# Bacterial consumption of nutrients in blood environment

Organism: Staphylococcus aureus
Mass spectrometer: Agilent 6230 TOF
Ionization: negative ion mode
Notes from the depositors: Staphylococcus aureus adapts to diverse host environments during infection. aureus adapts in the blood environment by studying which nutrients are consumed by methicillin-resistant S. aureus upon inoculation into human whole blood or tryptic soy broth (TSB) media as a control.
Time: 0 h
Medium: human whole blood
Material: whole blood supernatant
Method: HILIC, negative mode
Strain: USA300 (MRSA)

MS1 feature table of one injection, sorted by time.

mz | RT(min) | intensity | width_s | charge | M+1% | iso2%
570.265 | 2.48 | 1.4e4 | 14 | - | - | -
291.062 | 2.48 | 1.3e4 | 10 | - | - | -
684.060 | 2.48 | 1.3e4 | 11 | - | - | -
451.195 | 2.48 | 1.2e4 | 17 | - | - | -
480.224 | 2.48 | 8.8e3 | 6 | - | - | -
782.035 | 2.48 | 8.2e3 | 10 | - | - | -
635.053 | 2.48 | 6.8e3 | 29 | - | - | -
126.992 | 2.48 | 6.8e3 | 31 | - | - | -
173.982 | 2.49 | 2.5e4 | 18 | - | - | -
279.049 | 2.49 | 1.5e4 | 7 | - | - | -
442.020 | 2.49 | 1.5e4 | 10 | - | - | -
258.056 | 2.49 | 1.3e4 | 11 | - | - | -
319.087 | 2.49 | 1.1e4 | 7 | - | - | -
559.047 | 2.49 | 1.1e4 | 8 | - | - | -
533.253 | 2.49 | 1.0e4 | 13 | - | - | -
683.315 | 2.49 | 1.0e4 | 13 | - | - | -
283.072 | 2.49 | 9.3e3 | 8 | - | - | -
435.050 | 2.49 | 8.7e3 | 5 | - | - | -
406.085 | 2.49 | 8.2e3 | 8 | - | - | -
486.177 | 2.49 | 6.7e3 | 12 | - | - | -
306.938 | 2.49 | 6.7e3 | 9 | - | - | -
318.066 | 2.49 | 6.4e3 | 5 | - | - | -
316.071 | 2.49 | 6.2e3 | 5 | - | - | -
595.272 | 2.51 | 2.0e4 | 10 | - | - | -
693.253 | 2.51 | 1.9e4 | 8 | - | - | -
178.840 | 2.51 | 1.6e4 | 98 | - | - | -
390.869 | 2.51 | 1.4e4 | 18 | - | - | -
497.047 | 2.51 | 1.3e4 | 7 | - | - | -
657.019 | 2.51 | 1.0e4 | 6 | - | - | -
533.248 | 2.51 | 1.0e4 | 15 | - | - | -
502.157 | 2.51 | 8.9e3 | 16 | - | - | -
138.017 | 2.51 | 8.7e3 | 16 | - | - | -
547.263 | 2.51 | 8.1e3 | 12 | - | - | -
461.901 | 2.51 | 7.1e3 | 5 | - | - | -
488.146 | 2.51 | 6.9e3 | 13 | - | - | -
148.958 | 2.51 | 6.9e3 | 26 | - | - | -
397.123 | 2.51 | 6.5e3 | 10 | - | - | -
214.923 | 2.51 | 6.4e3 | 7 | - | - | -
237.064 | 2.51 | 6.4e3 | 9 | - | - | -
292.922 | 2.53 | 3.9e4 | 10 | - | - | -
133.945 | 2.53 | 1.9e4 | 18 | - | - | -
578.278 | 2.53 | 1.0e4 | 8 | - | - | -
314.905 | 2.53 | 1.0e4 | 5 | - | - | -
535.229 | 2.53 | 8.1e3 | 11 | - | - | -
537.898 | 2.53 | 8.0e3 | 7 | - | - | -
174.837 | 2.53 | 7.2e3 | 12 | - | - | -
216.926 | 2.53 | 6.9e3 | 5 | - | - | -
141.923 | 2.53 | 6.8e3 | 166 | - | - | -
166.014 | 2.53 | 6.8e3 | 23 | - | - | -
180.030 | 2.53 | 6.6e3 | 8 | - | - | -
499.155 | 2.53 | 6.5e3 | 7 | - | - | -
161.000 | 2.53 | 6.3e3 | 6 | - | - | -
275.053 | 2.53 | 6.2e3 | 8 | - | - | -
136.940 | 2.54 | 4.2e4 | 17 | - | - | -
487.131 | 2.54 | 2.6e4 | 12 | - | - | -
237.983 | 2.54 | 2.4e4 | 4 | - | - | -
196.899 | 2.54 | 2.1e4 | 6 | - | - | -
501.144 | 2.54 | 2.1e4 | 9 | - | - | -
344.050 | 2.54 | 2.0e4 | 12 | - | - | -
522.315 | 2.54 | 1.9e4 | 5 | - | - | -
130.950 | 2.54 | 1.8e4 | 14 | - | - | -
771.500 | 2.54 | 1.7e4 | 13 | 1 | 65 | -
500.275 | 2.54 | 1.6e4 | 10 | 1 | 43 | -
341.942 | 2.54 | 1.6e4 | 12 | - | - | -
611.267 | 2.54 | 1.4e4 | 15 | - | - | -
439.919 | 2.54 | 1.4e4 | 11 | - | - | -
192.941 | 2.54 | 1.4e4 | 9 | - | - | -
641.280 | 2.54 | 1.3e4 | 25 | 1 | 43 | -
498.301 | 2.54 | 1.1e4 | 9 | - | - | -
683.325 | 2.54 | 1.1e4 | 10 | - | - | -
160.970 | 2.54 | 1.0e4 | 12 | - | - | -
412.881 | 2.54 | 1.0e4 | 5 | - | - | -
154.924 | 2.54 | 1.0e4 | 9 | - | - | -
534.248 | 2.54 | 8.8e3 | 7 | - | - | -
1011.653 | 2.54 | 8.2e3 | 12 | 1 | 83 | -
202.088 | 2.54 | 8.0e3 | 10 | - | - | -
503.174 | 2.54 | 7.9e3 | 5 | - | - | -
471.131 | 2.54 | 7.4e3 | 8 | - | - | -
757.483 | 2.54 | 7.4e3 | 20 | - | - | -
559.877 | 2.54 | 7.2e3 | 4 | - | - | -
524.281 | 2.54 | 6.6e3 | 6 | - | - | -
103.003 | 2.54 | 6.6e3 | 14 | - | - | -
254.916 | 2.54 | 6.5e3 | 5 | - | - | -
622.261 | 2.54 | 6.4e3 | 6 | - | - | -
283.129 | 2.54 | 6.2e3 | 18 | - | - | -
249.962 | 2.56 | 1.5e4 | 51 | - | - | -
785.516 | 2.56 | 1.4e4 | 12 | 1 | 62 | -
441.103 | 2.56 | 1.4e4 | 7 | - | - | -
473.118 | 2.56 | 1.1e4 | 10 | - | - | -
576.266 | 2.56 | 1.0e4 | 9 | - | - | -
540.270 | 2.56 | 8.8e3 | 9 | - | - | -
1025.669 | 2.56 | 8.4e3 | 16 | 1 | 80 | -
489.151 | 2.56 | 7.7e3 | 12 | - | - | -
751.362 | 2.56 | 6.7e3 | 5 | - | - | -
341.095 | 2.56 | 6.2e3 | 14 | - | - | -
480.305 | 2.58 | 1.6e4 | 11 | 1 | 35 | -
236.038 | 2.58 | 8.5e3 | 9 | - | - | -
252.056 | 2.58 | 8.2e3 | 7 | - | - | -
586.916 | 2.58 | 6.8e3 | 9 | - | - | -
458.161 | 2.58 | 6.4e3 | 9 | - | - | -
264.069 | 2.58 | 6.4e3 | 6 | - | - | -
625.289 | 2.59 | 1.8e4 | 19 | - | - | -
286.058 | 2.59 | 1.3e4 | 10 | - | - | -
325.081 | 2.59 | 1.3e4 | 8 | - | - | -
235.993 | 2.59 | 1.2e4 | 8 | - | - | -
526.260 | 2.59 | 1.0e4 | 9 | - | - | -
138.876 | 2.59 | 8.1e3 | 19 | - | - | -
488.940 | 2.59 | 7.8e3 | 11 | - | - | -
612.268 | 2.59 | 7.1e3 | 20 | - | - | -
390.958 | 2.59 | 6.8e3 | 22 | - | - | -
353.209 | 2.59 | 6.6e3 | 24 | - | - | -
353.110 | 2.59 | 6.5e3 | 11 | - | - | -
448.046 | 2.59 | 6.2e3 | 7 | - | - | -
368.981 | 2.61 | 1.7e4 | 15 | - | - | -
591.971 | 2.61 | 1.5e4 | 13 | - | - | -
601.210 | 2.61 | 1.2e4 | 12 | - | - | -
222.987 | 2.61 | 1.1e4 | 11 | - | - | -
325.084 | 2.61 | 1.0e4 | 8 | - | - | -
613.953 | 2.61 | 9.4e3 | 7 | - | - | -
515.976 | 2.61 | 9.4e3 | 13 | - | - | -
226.039 | 2.61 | 8.8e3 | 10 | - | - | -
569.991 | 2.61 | 7.1e3 | 11 | - | - | -
738.971 | 2.61 | 6.4e3 | 10 | - | - | -
493.994 | 2.63 | 2.6e4 | 12 | - | - | -
422.164 | 2.63 | 1.7e4 | 17 | - | - | -
223.987 | 2.63 | 1.3e4 | 10 | - | - | -
603.301 | 2.63 | 1.1e4 | 9 | - | - | -
1037.993 | 2.63 | 1.0e4 | 9 | - | - | -
842.002 | 2.63 | 8.7e3 | 10 | - | - | -
716.986 | 2.63 | 7.8e3 | 10 | - | - | -
605.321 | 2.63 | 7.3e3 | 8 | - | - | -
346.998 | 2.64 | 4.0e4 | 12 | - | - | -
436.182 | 2.64 | 3.9e4 | 14 | - | - | -
450.197 | 2.64 | 3.6e4 | 14 | - | - | -
619.009 | 2.64 | 2.7e4 | 11 | - | - | -
339.097 | 2.64 | 2.5e4 | 11 | 1 | 21 | -
464.211 | 2.64 | 1.3e4 | 12 | - | - | -
345.094 | 2.64 | 1.1e4 | 5 | - | - | -
695.003 | 2.64 | 1.1e4 | 10 | - | - | -
286.978 | 2.64 | 1.0e4 | 9 | - | - | -
543.015 | 2.64 | 8.9e3 | 10 | - | - | -
1045.019 | 2.64 | 8.5e3 | 11 | 1 | 57 | -
744.023 | 2.66 | 1.5e4 | 10 | - | - | -
297.972 | 2.66 | 9.1e3 | 16 | - | - | -
335.100 | 2.66 | 7.4e3 | 5 | - | - | -
1023.081 | 2.66 | 7.4e3 | 11 | - | - | -
1016.029 | 2.66 | 6.9e3 | 5 | - | - | -
945.036 | 2.66 | 6.6e3 | 6 | - | - | -
304.069 | 2.68 | 3.7e4 | 11 | - | - | -
749.079 | 2.68 | 3.6e4 | 6 | 1 | 21 | 31
722.041 | 2.68 | 2.8e4 | 8 | 1 | 21 | 27
646.046 | 2.68 | 2.2e4 | 9 | 1 | 20 | 31
874.093 | 2.68 | 1.8e4 | 7 | 1 | 34 | 42
847.055 | 2.68 | 1.8e4 | 8 | 1 | 27 | 42
771.060 | 2.68 | 1.7e4 | 8 | 1 | 25 | 34
966.168 | 2.68 | 1.3e4 | 6 | 1 | 41 | -
820.021 | 2.68 | 1.1e4 | 9 | - | - | -
896.073 | 2.68 | 1.1e4 | 7 | - | - | -
1021.101 | 2.68 | 9.0e3 | 4 | - | - | -
352.092 | 2.68 | 8.9e3 | 7 | - | - | -
972.074 | 2.68 | 8.9e3 | 7 | - | - | -
994.053 | 2.68 | 8.8e3 | 8 | - | - | -
766.007 | 2.68 | 6.8e3 | 9 | - | - | -
793.043 | 2.68 | 6.5e3 | 6 | - | - | -
187.003 | 2.69 | 3.5e4 | 15 | - | - | -
521.031 | 2.69 | 2.6e4 | 10 | 1 | 19 | -
79.957 | 2.69 | 1.6e4 | 12 | - | - | -
396.018 | 2.69 | 1.4e4 | 11 | - | - | -
869.038 | 2.69 | 1.2e4 | 9 | - | - | -
1058.898 | 2.69 | 1.2e4 | 83 | - | - | -
999.108 | 2.69 | 1.0e4 | 7 | - | - | -
299.969 | 2.69 | 9.6e3 | 14 | - | - | -
961.124 | 2.69 | 9.0e3 | 9 | - | - | -
1064.158 | 2.69 | 8.7e3 | 8 | - | - | -
988.162 | 2.69 | 8.5e3 | 8 | - | - | -
584.338 | 2.69 | 7.4e3 | 10 | - | - | -
292.041 | 2.69 | 7.3e3 | 6 | - | - | -
1119.067 | 2.69 | 7.3e3 | 4 | - | - | -
1091.196 | 2.69 | 6.6e3 | 7 | - | - | -
841.166 | 2.71 | 3.3e4 | 8 | 1 | 30 | 33
863.147 | 2.71 | 1.5e4 | 10 | 1 | 33 | 31
452.156 | 2.71 | 1.0e4 | 8 | - | - | -
939.143 | 2.71 | 8.6e3 | 10 | - | - | -
1038.011 | 2.71 | 7.6e3 | 7 | - | - | -
1086.142 | 2.71 | 7.6e3 | 9 | - | - | -
716.157 | 2.71 | 7.4e3 | 8 | - | - | -
225.058 | 2.73 | 2.4e4 | 10 | - | - | -
1053.875 | 2.73 | 1.9e4 | 120 | 1 | 22 | -
738.133 | 2.73 | 1.6e4 | 11 | 1 | 30 | -
814.129 | 2.73 | 1.4e4 | 10 | - | - | -
293.048 | 2.73 | 1.1e4 | 13 | - | - | -
640.991 | 2.73 | 8.6e3 | 12 | - | - | -
418.080 | 2.73 | 7.6e3 | 14 | - | - | -
551.138 | 2.73 | 7.0e3 | 7 | - | - | -
602.286 | 2.73 | 6.8e3 | 14 | - | - | -
836.111 | 2.74 | 1.2e4 | 11 | - | - | -
629.093 | 2.74 | 1.0e4 | 11 | - | - | -
824.489 | 2.74 | 8.3e3 | 14 | 1 | 55 | -
577.287 | 2.74 | 7.9e3 | 11 | - | - | -
934.085 | 2.74 | 7.1e3 | 12 | - | - | -
760.113 | 2.74 | 6.7e3 | 8 | - | - | -
711.097 | 2.76 | 1.3e4 | 11 | - | - | -
181.966 | 2.76 | 1.3e4 | 22 | - | - | -
809.071 | 2.76 | 8.9e3 | 9 | - | - | -
858.092 | 2.76 | 7.9e3 | 7 | - | - | -
363.106 | 2.78 | 2.8e4 | 11 | - | - | -
524.082 | 2.78 | 2.4e4 | 9 | - | - | -
526.085 | 2.78 | 1.1e4 | 9 | - | - | -
818.392 | 2.78 | 1.0e4 | 12 | 1 | 56 | -
733.077 | 2.78 | 1.0e4 | 5 | - | - | -
477.260 | 2.78 | 8.9e3 | 10 | - | - | -
602.210 | 2.78 | 7.4e3 | 15 | - | - | -
671.074 | 2.78 | 6.9e3 | 10 | - | - | -
831.053 | 2.78 | 6.7e3 | 4 | - | - | -
455.103 | 2.79 | 3.8e4 | 15 | - | - | -
719.201 | 2.79 | 3.2e4 | 10 | 1 | 33 | 39
586.081 | 2.79 | 3.0e4 | 7 | - | - | -
684.057 | 2.79 | 1.5e4 | 8 | - | - | -
445.072 | 2.79 | 1.4e4 | 16 | - | - | -
587.161 | 2.79 | 1.3e4 | 15 | - | - | -
486.182 | 2.79 | 1.0e4 | 14 | - | - | -
537.157 | 2.79 | 1.0e4 | 7 | - | - | -
611.252 | 2.79 | 9.2e3 | 14 | - | - | -
341.942 | 2.79 | 8.9e3 | 9 | - | - | -
549.132 | 2.79 | 8.6e3 | 11 | - | - | -
794.391 | 2.79 | 8.1e3 | 10 | - | - | -
365.102 | 2.81 | 1.5e4 | 12 | - | - | -
258.070 | 2.81 | 1.5e4 | 22 | - | - | -
476.110 | 2.81 | 1.2e4 | 16 | - | - | -
173.008 | 2.81 | 1.0e4 | 7 | - | - | -
781.201 | 2.81 | 9.5e3 | 9 | - | - | -
706.040 | 2.81 | 8.9e3 | 6 | - | - | -
1037.985 | 2.81 | 8.9e3 | 7 | - | - | -
644.039 | 2.81 | 8.0e3 | 9 | - | - | -
777.160 | 2.81 | 6.8e3 | 4 | - | - | -
550.237 | 2.81 | 6.6e3 | 10 | - | - | -
686.161 | 2.81 | 6.2e3 | 7 | - | - | -
537.063 | 2.83 | 3.4e4 | 10 | 1 | 18 | -
839.157 | 2.83 | 6.3e3 | 13 | - | - | -
435.045 | 2.84 | 2.2e4 | 12 | - | - | -
349.092 | 2.84 | 1.6e4 | 17 | 1 | 34 | -
501.149 | 2.84 | 9.1e3 | 6 | - | - | -
425.155 | 2.84 | 8.4e3 | 10 | - | - | -
786.520 | 2.84 | 6.6e3 | 45 | - | - | -
513.107 | 2.84 | 6.2e3 | 7 | - | - | -
497.044 | 2.86 | 2.4e4 | 12 | - | - | -
559.045 | 2.86 | 1.9e4 | 11 | - | - | -
480.150 | 2.86 | 1.6e4 | 14 | 1 | 30 | -
437.176 | 2.86 | 1.4e4 | 31 | - | - | -
657.019 | 2.86 | 1.2e4 | 8 | - | - | -
292.921 | 2.86 | 1.1e4 | 27 | - | - | -
171.005 | 2.86 | 8.9e3 | 10 | - | - | -
406.113 | 2.86 | 8.5e3 | 18 | - | - | -
180.839 | 2.86 | 8.0e3 | 95 | - | - | -
555.002 | 2.86 | 7.7e3 | 10 | - | - | -
161.001 | 2.86 | 6.9e3 | 10 | - | - | -
203.041 | 2.86 | 6.3e3 | 10 | - | - | -
436.280 | 2.88 | 1.0e4 | 7 | - | - | -
617.004 | 2.88 | 8.1e3 | 10 | - | - | -
679.003 | 2.88 | 7.3e3 | 9 | - | - | -
183.021 | 2.88 | 6.9e3 | 9 | - | - | -
499.176 | 2.89 | 2.1e4 | 17 | 1 | 33 | -
299.148 | 2.89 | 1.2e4 | 34 | - | - | -
487.137 | 2.89 | 1.0e4 | 12 | - | - | -
622.246 | 2.89 | 9.7e3 | 10 | - | - | -
235.981 | 2.89 | 9.1e3 | 6 | - | - | -
751.363 | 2.89 | 7.3e3 | 9 | - | - | -
174.035 | 2.89 | 7.2e3 | 27 | - | - | -
835.430 | 2.89 | 6.9e3 | 10 | - | - | -
204.031 | 2.89 | 6.7e3 | 11 | - | - | -
248.039 | 2.89 | 6.6e3 | 8 | - | - | -
534.246 | 2.89 | 6.5e3 | 9 | - | - | -
621.229 | 2.91 | 2.0e4 | 14 | - | - | -
202.093 | 2.91 | 1.5e4 | 70 | - | - | -
275.068 | 2.91 | 1.4e4 | 8 | - | - | -
264.073 | 2.91 | 1.2e4 | 10 | - | - | -
344.049 | 2.91 | 1.1e4 | 16 | - | - | -
214.006 | 2.91 | 9.9e3 | 21 | - | - | -
201.045 | 2.91 | 9.6e3 | 14 | - | - | -
216.926 | 2.91 | 9.5e3 | 39 | - | - | -
501.153 | 2.91 | 9.4e3 | 25 | - | - | -
597.165 | 2.91 | 8.9e3 | 10 | - | - | -
166.014 | 2.91 | 8.6e3 | 45 | - | - | -
314.905 | 2.91 | 7.9e3 | 32 | - | - | -
252.908 | 2.91 | 7.7e3 | 38 | - | - | -
842.393 | 2.91 | 7.4e3 | 9 | - | - | -
1012.655 | 2.91 | 6.8e3 | 36 | - | - | -
237.965 | 2.93 | 2.8e4 | 7 | - | - | -
179.054 | 2.93 | 1.9e4 | 40 | - | - | -
381.104 | 2.93 | 1.6e4 | 12 | - | - | -
204.980 | 2.93 | 9.3e3 | 29 | - | - | -
581.215 | 2.93 | 9.0e3 | 7 | - | - | -
822.423 | 2.93 | 8.3e3 | 13 | - | - | -
199.040 | 2.93 | 6.4e3 | 11 | - | - | -
311.049 | 2.94 | 2.0e4 | 17 | - | - | -
378.237 | 2.94 | 9.7e3 | 17 | - | - | -
251.067 | 2.94 | 9.5e3 | 18 | - | - | -
341.097 | 2.94 | 8.8e3 | 23 | - | - | -
343.120 | 2.94 | 7.9e3 | 12 | - | - | -
643.213 | 2.94 | 7.8e3 | 11 | - | - | -
353.207 | 2.94 | 6.9e3 | 14 | - | - | -
482.171 | 2.94 | 6.2e3 | 9 | - | - | -
500.277 | 2.96 | 3.4e4 | 10 | 1 | 29 | 20
480.307 | 2.96 | 3.2e4 | 11 | 1 | 30 | -
62.988 | 2.96 | 2.4e4 | 87 | - | - | -
176.841 | 2.96 | 1.3e4 | 98 | - | - | -
275.072 | 2.96 | 1.2e4 | 18 | - | - | -
540.265 | 2.96 | 1.1e4 | 13 | - | - | -
526.266 | 2.96 | 9.9e3 | 15 | - | - | -
100.002 | 2.96 | 8.7e3 | 118 | - | - | -
600.266 | 2.96 | 7.7e3 | 8 | - | - | -
411.132 | 2.96 | 7.5e3 | 13 | - | - | -
283.133 | 2.96 | 6.9e3 | 15 | - | - | -
253.055 | 2.96 | 6.6e3 | 15 | - | - | -
250.059 | 2.98 | 3.3e4 | 15 | - | - | -
165.020 | 2.98 | 2.5e4 | 101 | - | - | -
453.102 | 2.98 | 2.3e4 | 25 | - | - | -
598.252 | 2.98 | 1.6e4 | 12 | 1 | 47 | -
252.058 | 2.98 | 1.3e4 | 16 | - | - | -
984.996 | 2.98 | 1.2e4 | 115 | - | - | -
264.938 | 2.98 | 1.2e4 | 43 | - | - | -
312.057 | 2.98 | 9.2e3 | 15 | - | - | -
475.155 | 2.98 | 9.1e3 | 14 | - | - | -
72.993 | 2.98 | 6.3e3 | 84 | - | - | -
296.052 | 2.98 | 6.2e3 | 14 | - | - | -
294.069 | 2.98 | 6.1e3 | 10 | - | - | -
304.088 | 2.99 | 1.7e4 | 12 | - | - | -
553.267 | 2.99 | 1.1e4 | 13 | - | - | -
411.143 | 2.99 | 8.5e3 | 10 | - | - | -
475.149 | 2.99 | 8.3e3 | 19 | - | - | -
425.163 | 2.99 | 8.2e3 | 81 | - | - | -
260.078 | 2.99 | 8.1e3 | 9 | - | - | -
223.047 | 2.99 | 7.8e3 | 5 | - | - | -
214.078 | 2.99 | 6.3e3 | 7 | - | - | -
277.071 | 3.01 | 4.0e4 | 12 | - | - | -
237.961 | 3.01 | 3.6e4 | 5 | - | - | -
401.129 | 3.01 | 2.0e4 | 13 | - | - | -
105.959 | 3.01 | 1.7e4 | 178 | - | - | -
269.129 | 3.01 | 1.6e4 | 19 | - | - | -
279.068 | 3.01 | 1.4e4 | 12 | - | - | -
389.123 | 3.01 | 1.1e4 | 29 | - | - | -
539.256 | 3.01 | 1.0e4 | 14 | - | - | -
567.283 | 3.01 | 8.5e3 | 7 | - | - | -
161.912 | 3.01 | 8.1e3 | 100 | - | - | -
278.079 | 3.01 | 7.3e3 | 8 | - | - | -
183.026 | 3.01 | 7.1e3 | 6 | - | - | -
385.138 | 3.01 | 7.0e3 | 25 | - | - | -
554.277 | 3.01 | 7.0e3 | 10 | - | - | -
576.268 | 3.03 | 1.5e4 | 12 | 1 | 43 | -
263.058 | 3.03 | 1.3e4 | 7 | - | - | -
299.146 | 3.03 | 1.3e4 | 26 | - | - | -
265.049 | 3.03 | 1.1e4 | 15 | - | - | -
290.075 | 3.03 | 9.9e3 | 12 | - | - | -
499.300 | 3.03 | 7.3e3 | 13 | - | - | -
204.034 | 3.03 | 6.7e3 | 26 | - | - | -
176.977 | 3.03 | 6.5e3 | 10 | - | - | -
222.051 | 3.03 | 6.4e3 | 16 | - | - | -
293.174 | 3.03 | 6.2e3 | 67 | - | - | -
369.127 | 3.04 | 1.1e4 | 22 | - | - | -
1021.628 | 3.04 | 1.0e4 | 7 | - | - | -
536.247 | 3.04 | 8.9e3 | 10 | 1 | 54 | -
511.057 | 3.04 | 8.1e3 | 11 | - | - | -
193.814 | 3.04 | 8.1e3 | 79 | - | - | -
236.090 | 3.04 | 7.5e3 | 27 | - | - | -
270.916 | 3.04 | 7.1e3 | 11 | - | - | -
364.162 | 3.04 | 6.6e3 | 9 | - | - | -
107.992 | 3.06 | 2.4e4 | 85 | - | - | -
394.107 | 3.06 | 1.2e4 | 8 | - | - | -
84.976 | 3.06 | 1.1e4 | 89 | - | - | -
282.968 | 3.06 | 8.9e3 | 14 | - | - | -
596.238 | 3.06 | 8.6e3 | 12 | - | - | -
353.140 | 3.06 | 7.8e3 | 6 | - | - | -
329.093 | 3.06 | 7.7e3 | 8 | - | - | -
323.159 | 3.06 | 7.2e3 | 25 | - | - | -
314.086 | 3.06 | 6.5e3 | 17 | - | - | -
63.992 | 3.08 | 3.5e4 | 95 | - | - | -
208.940 | 3.08 | 2.2e4 | 15 | - | - | -
269.125 | 3.08 | 1.6e4 | 10 | - | - | -
201.049 | 3.08 | 9.4e3 | 7 | - | - | -
1025.669 | 3.08 | 8.3e3 | 40 | - | - | -
361.093 | 3.08 | 8.2e3 | 11 | - | - | -
505.245 | 3.08 | 7.3e3 | 13 | - | - | -
267.114 | 3.08 | 6.9e3 | 6 | - | - | -
154.967 | 3.09 | 1.4e4 | 88 | - | - | -
111.860 | 3.09 | 8.8e3 | 10 | - | - | -
1037.985 | 3.09 | 8.2e3 | 14 | - | - | -
187.941 | 3.09 | 6.8e3 | 40 | - | - | -
314.167 | 3.09 | 6.4e3 | 41 | - | - | -
161.004 | 3.09 | 6.3e3 | 14 | - | - | -
574.254 | 3.11 | 2.5e4 | 11 | 1 | 30 | -
157.007 | 3.11 | 1.7e4 | 124 | - | - | -
534.237 | 3.11 | 1.1e4 | 11 | 1 | 43 | -
323.089 | 3.11 | 1.1e4 | 11 | - | - | -
193.023 | 3.11 | 9.6e3 | 9 | - | - | -
219.048 | 3.11 | 8.5e3 | 14 | - | - | -
574.496 | 3.11 | 6.3e3 | 51 | - | - | -
452.276 | 3.13 | 3.5e4 | 11 | 1 | 30 | -
550.250 | 3.13 | 1.2e4 | 11 | - | - | -
571.496 | 3.14 | 3.7e4 | 64 | - | - | -
323.097 | 3.14 | 1.1e4 | 13 | - | - | -
